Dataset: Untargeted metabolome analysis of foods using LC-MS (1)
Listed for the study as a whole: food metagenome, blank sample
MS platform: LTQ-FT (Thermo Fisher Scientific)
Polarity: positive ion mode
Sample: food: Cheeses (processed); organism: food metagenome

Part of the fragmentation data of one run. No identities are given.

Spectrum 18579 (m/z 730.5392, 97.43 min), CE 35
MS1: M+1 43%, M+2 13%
mz	abundance
575.468	5.0
589.489	100.0

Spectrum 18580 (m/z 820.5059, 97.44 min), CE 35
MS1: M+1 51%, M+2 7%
mz	abundance
312.998	2.3
329.218	5.4
477.316	5.8
521.159	4.2
567.125	2.1
595.344	6.5
601.600	27.2
611.347	3.7
655.159	2.4
699.253	69.5
715.369	2.3
759.335	3.3
803.349	100.0

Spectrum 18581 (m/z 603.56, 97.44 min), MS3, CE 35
mz	abundance
186.891	14.4
193.130	15.4
195.159	16.3
214.333	33.3
221.082	23.7
236.274	14.6
249.292	30.9
252.322	14.8
264.305	46.6
265.314	81.0
266.245	24.3
298.450	14.6
320.268	43.7
337.315	23.3
339.066	39.5
511.487	17.5
529.466	100.0
547.658	22.8

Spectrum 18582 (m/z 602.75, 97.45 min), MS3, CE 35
mz	abundance
201.815	19.8
217.494	41.1
245.649	14.8
247.407	36.4
262.203	25.8
264.454	16.8
265.312	100.0
266.338	49.9
281.180	11.8
303.378	25.0
317.239	12.5
320.091	16.5
322.300	16.2
339.482	59.8
426.486	10.8
500.863	33.4
529.550	35.3
557.669	24.3

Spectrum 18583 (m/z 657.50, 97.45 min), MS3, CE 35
mz	abundance
183.987	5.3
250.358	7.4
474.501	55.8
598.328	100.0

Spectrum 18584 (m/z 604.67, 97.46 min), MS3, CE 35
mz	abundance
175.241	10.9
213.151	34.2
239.421	17.6
263.311	14.4
264.260	16.6
265.364	100.0
266.287	76.3
267.517	26.9
292.648	37.1
304.364	28.1
340.438	12.9
394.403	24.0
548.514	10.8

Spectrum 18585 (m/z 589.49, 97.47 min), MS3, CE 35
mz	abundance
161.567	10.1
165.123	7.8
167.199	17.0
177.456	8.3
185.086	12.0
233.046	12.3
245.163	21.0
251.233	12.3
253.021	42.2
263.129	64.1
265.361	100.0
293.662	14.5
311.209	7.5
319.556	39.2
321.454	30.1
335.166	12.5
385.709	12.3
515.631	28.2

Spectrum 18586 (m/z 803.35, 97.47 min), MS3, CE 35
mz	abundance
265.109	3.4
311.347	2.9
326.926	2.8
329.107	16.7
359.107	4.2
373.321	5.8
375.055	2.7
397.773	6.0
400.977	4.2
416.821	3.4
477.499	10.2
479.174	3.5
523.187	2.7
595.273	9.2
611.056	8.2
655.300	4.0
699.390	100.0
759.055	6.6

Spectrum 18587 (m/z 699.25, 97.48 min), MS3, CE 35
mz	abundance
265.003	7.6
270.819	4.2
277.506	14.6
279.707	15.6
295.177	6.5
313.329	8.3
353.182	9.6
373.389	8.8
399.032	7.4
401.549	9.4
417.160	8.1
460.527	5.0
463.324	10.8
507.486	16.7
592.820	5.7
595.309	100.0
611.313	8.3
637.436	8.8

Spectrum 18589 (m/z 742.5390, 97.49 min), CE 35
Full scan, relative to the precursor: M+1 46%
mz	abundance
601.520	2.1
602.832	31.8
603.690	100.0

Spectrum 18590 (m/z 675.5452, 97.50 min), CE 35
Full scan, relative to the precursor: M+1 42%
mz	abundance
587.534	3.6
598.505	5.9
657.435	100.0
658.599	5.7

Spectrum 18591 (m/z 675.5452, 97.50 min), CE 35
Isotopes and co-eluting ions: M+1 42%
mz	abundance
321.080	3.2
331.383	2.3
375.385	2.9
395.455	7.1
397.385	2.5
433.309	7.5
463.055	5.7
485.448	7.4
494.798	4.2
561.430	2.6
579.608	4.3
588.613	6.2
589.460	6.6
610.286	2.4
658.489	37.3
659.585	100.0

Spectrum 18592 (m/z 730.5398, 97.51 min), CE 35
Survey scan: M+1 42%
mz	abundance
575.545	5.1
580.335	2.3
589.549	100.0

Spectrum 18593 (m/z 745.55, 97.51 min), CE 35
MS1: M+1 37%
mz	abundance
602.503	16.6
603.870	38.5
604.695	100.0

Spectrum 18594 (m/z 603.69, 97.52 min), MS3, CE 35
mz	abundance
175.030	18.0
200.358	19.3
231.016	18.2
235.451	25.8
244.993	42.3
247.418	30.8
248.225	53.5
263.370	89.5
265.329	100.0
266.365	92.9
278.248	20.9
303.676	20.8
320.479	47.9
323.516	20.8
511.549	37.5
528.395	28.5
530.062	55.0
547.678	23.9

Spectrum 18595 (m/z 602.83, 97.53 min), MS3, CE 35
mz	abundance
205.540	13.0
233.353	8.9
236.375	30.6
247.212	34.4
249.313	8.4
256.730	15.9
263.327	33.7
264.388	44.1
265.498	92.3
266.573	38.1
267.174	6.8
304.474	28.7
319.466	19.9
320.790	17.3
322.539	19.9
445.365	25.0
511.651	24.2
529.395	100.0

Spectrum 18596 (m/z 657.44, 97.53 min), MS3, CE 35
mz	abundance
183.845	23.5
474.584	72.4
598.421	100.0

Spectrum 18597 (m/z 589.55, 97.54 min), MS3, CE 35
mz	abundance
179.328	33.5
181.041	14.2
185.127	23.1
187.197	43.1
213.246	14.7
217.121	13.6
221.440	18.9
249.236	51.5
253.149	63.4
261.275	30.1
263.117	100.0
309.483	16.6
315.018	19.9
319.473	51.5
327.142	45.5
335.243	17.2
515.508	65.5
533.514	16.0

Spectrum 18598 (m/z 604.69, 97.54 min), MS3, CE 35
mz	abundance
190.040	11.8
228.164	19.5
248.666	56.4
263.266	61.0
265.269	73.2
266.230	100.0
268.205	22.8
278.431	56.2
286.529	25.8
320.560	28.9
322.335	26.0
323.414	42.4
339.503	22.4
343.202	30.8
456.666	12.8
496.818	9.8
529.875	38.4
586.483	57.9

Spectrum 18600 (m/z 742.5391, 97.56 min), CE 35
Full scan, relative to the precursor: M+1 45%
mz	abundance
601.588	6.9
602.508	13.8
603.547	100.0

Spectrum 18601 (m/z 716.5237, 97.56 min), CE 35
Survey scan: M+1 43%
mz	abundance
575.669	11.0
576.587	100.0
577.635	15.1

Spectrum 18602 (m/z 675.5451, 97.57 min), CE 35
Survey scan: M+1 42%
mz	abundance
501.503	3.1
509.464	2.1
587.589	3.8
645.478	2.1
657.498	100.0
658.441	45.8

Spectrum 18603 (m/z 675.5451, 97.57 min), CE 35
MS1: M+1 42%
mz	abundance
242.973	4.6
285.311	2.6
287.184	2.4
331.368	3.7
379.285	3.6
465.407	2.6
477.263	3.2
493.516	3.1
507.584	3.5
528.145	3.3
535.546	3.3
589.414	6.2
598.444	5.2
599.323	5.5
632.408	3.8
650.382	2.6
658.503	94.8
659.599	100.0

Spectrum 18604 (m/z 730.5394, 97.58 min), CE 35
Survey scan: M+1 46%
mz	abundance
575.623	4.5
580.537	2.1
589.520	100.0

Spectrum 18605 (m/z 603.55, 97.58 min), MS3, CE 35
mz	abundance
188.028	23.1
191.221	11.7
222.505	13.6
236.546	22.8
237.280	16.8
247.455	16.6
264.322	14.3
265.153	100.0
266.383	90.2
277.277	38.4
319.458	36.3
320.150	41.1
321.141	11.4
339.260	23.3
419.346	10.6
508.291	11.3
511.853	9.7
528.854	26.0

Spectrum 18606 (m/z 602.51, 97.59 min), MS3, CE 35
mz	abundance
185.899	28.5
191.202	10.6
221.099	57.9
239.985	25.2
247.291	86.8
263.318	17.4
265.274	100.0
272.997	21.8
290.063	12.0
319.169	46.9
320.364	16.0
528.865	36.4

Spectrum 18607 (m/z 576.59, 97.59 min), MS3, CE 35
mz	abundance
175.366	25.7
191.844	34.3
203.113	23.8
229.973	33.8
239.247	93.0
240.042	31.8
245.250	29.4
246.390	37.8
249.260	25.0
263.245	82.1
264.328	52.1
277.121	29.5
301.365	25.7
314.623	31.9
319.350	100.0
320.284	53.9
502.611	83.8
520.556	23.6

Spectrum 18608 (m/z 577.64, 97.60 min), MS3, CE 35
mz	abundance
173.213	22.5
186.829	19.1
238.380	41.6
239.020	81.5
239.890	30.8
241.192	19.4
246.340	31.0
263.105	62.6
264.193	71.1
265.086	28.9
297.960	21.5
301.956	21.7
319.531	74.4
320.365	100.0
321.252	30.3
456.600	18.7
460.484	16.5
502.661	40.3

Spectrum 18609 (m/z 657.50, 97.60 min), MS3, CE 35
mz	abundance
236.464	8.0
328.575	9.4
474.421	43.5
488.580	13.8
598.236	100.0
599.040	13.0

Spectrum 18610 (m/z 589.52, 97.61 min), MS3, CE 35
mz	abundance
195.364	12.3
199.065	13.7
207.149	24.6
214.942	10.5
216.481	13.1
227.126	17.4
233.263	12.7
235.166	23.0
251.488	11.4
253.121	39.3
263.203	100.0
319.147	31.8
321.336	15.6
327.372	61.6
337.470	9.7
475.809	26.3
497.552	10.9
499.658	22.0
